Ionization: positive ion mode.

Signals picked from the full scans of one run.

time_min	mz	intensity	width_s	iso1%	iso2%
16.77	689.669	7.1e1	11	-	-
16.77	575.525	6.5e1	9	-	-
16.77	714.674	5.3e1	3	-	-
16.77	518.465	4.4e1	5	-	-
16.77	479.428	2.7e1	4	-	-
16.78	628.586	8.6e1	9	-	-
16.79	649.645	9.9e1	8	-	-
16.79	605.582	9.2e1	11	-	-
16.79	657.611	6.4e1	3	-	-
16.79	535.503	5.6e1	5	-	-
16.79	547.490	5.4e1	4	-	-
16.79	533.483	5.1e1	6	-	-
16.79	667.704	3.3e1	3	-	-
16.79	441.325	2.6e1	3	-	-
16.79	663.493	4.5e1	4	-	-
16.79	566.886	3.7e1	6	-	-
16.80	645.618	9.5e1	5	-	-
16.80	115.089	8.6e1	22	-	-
16.80	601.548	6.7e1	5	-	-
16.80	758.762	3.3e1	3	-	-
16.80	685.424	3.2e1	3	-	-
16.80	634.891	3.0e1	5	-	-
16.81	593.593	1.1e2	4	-	-
16.81	603.559	8.9e1	4	-	-
16.81	645.605	8.9e1	5	-	-
16.81	700.669	8.0e1	4	-	-
16.81	508.487	6.8e1	9	-	-
16.81	539.528	6.0e1	9	-	-
16.81	685.632	5.4e1	5	-	-
16.81	514.536	3.9e1	8	-	-
16.82	186.152	1.9e1	6	-	-
16.82	502.453	1.8e1	5	-	-
16.83	628.581	9.3e1	9	-	-
16.83	659.636	8.0e1	7	-	-
16.83	727.692	3.4e1	4	-	-
16.84	623.624	9.9e1	8	-	-
16.84	430.925	9.7e1	5	-	-
16.84	613.542	5.1e1	7	-	-
16.84	653.560	3.4e1	4	-	-
16.84	170.093	1.8e1	4	-	-
16.84	716.692	6.2e1	5	-	-
16.84	498.896	4.9e1	5	-	-
16.84	737.724	3.5e1	4	-	-
16.84	516.452	2.9e1	7	-	-
16.84	102.087	2.8e1	3	-	-
16.85	496.480	7.3e1	8	-	-
16.85	545.485	4.5e1	5	-	-
16.86	683.628	6.3e1	5	-	-
16.86	443.335	4.1e1	5	-	-
16.86	717.781	2.0e1	4	-	-
16.87	673.639	7.4e1	5	-	-
16.87	371.319	5.8e1	4	-	-
16.87	558.508	5.7e1	6	-	-
16.87	705.702	5.7e1	4	-	-
16.88	531.439	6.2e1	3	-	-
16.88	697.642	4.5e1	5	-	-
16.89	616.575	1.0e2	4	-	-
16.89	534.507	8.3e1	13	-	-
16.89	508.488	7.2e1	6	-	-
16.89	669.592	5.3e1	5	-	-
16.89	558.491	4.2e1	3	-	-
16.89	507.471	4.2e1	4	-	-
16.89	739.679	3.4e1	4	-	-
16.89	741.729	2.6e1	4	-	-
16.89	488.414	2.2e1	3	-	-
16.90	510.501	7.3e1	6	-	-
16.90	574.532	9.7e1	4	-	-
16.90	510.512	8.0e1	6	-	-
16.90	702.669	8.0e1	6	-	-
16.90	726.690	4.8e1	8	-	-
16.90	758.773	3.4e1	7	-	-
16.90	478.445	3.2e1	4	-	-
16.91	649.637	1.0e2	3	-	-
16.91	688.671	9.8e1	4	-	-
16.91	581.583	9.5e1	6	-	-
16.91	672.639	9.4e1	5	-	-
16.91	631.592	9.2e1	4	-	-
16.91	689.669	7.3e1	3	-	-
16.91	708.712	5.9e1	5	-	-
16.91	511.510	4.5e1	6	-	-
16.91	482.484	4.1e1	4	-	-
16.91	136.027	2.5e1	13	-	-
16.92	645.615	9.7e1	5	-	-
16.92	512.528	6.8e1	6	-	-
16.92	484.486	4.6e1	4	-	-
16.92	740.700	3.7e1	4	-	-
16.92	767.739	3.5e1	5	-	-
16.93	593.586	1.0e2	5	-	-
16.93	565.557	9.5e1	6	-	-
16.93	577.556	8.7e1	6	-	-
16.93	643.588	6.7e1	3	-	-
16.93	498.497	6.0e1	3	-	-
16.93	523.502	5.1e1	4	-	-
16.93	685.633	5.1e1	4	-	-
16.93	518.475	5.1e1	3	-	-
16.93	766.721	3.0e1	3	-	-
16.93	504.451	2.8e1	6	-	-
16.93	787.754	2.3e1	4	-	-
16.94	619.594	9.2e1	3	-	-
16.94	265.972	9.1e1	8	-	-
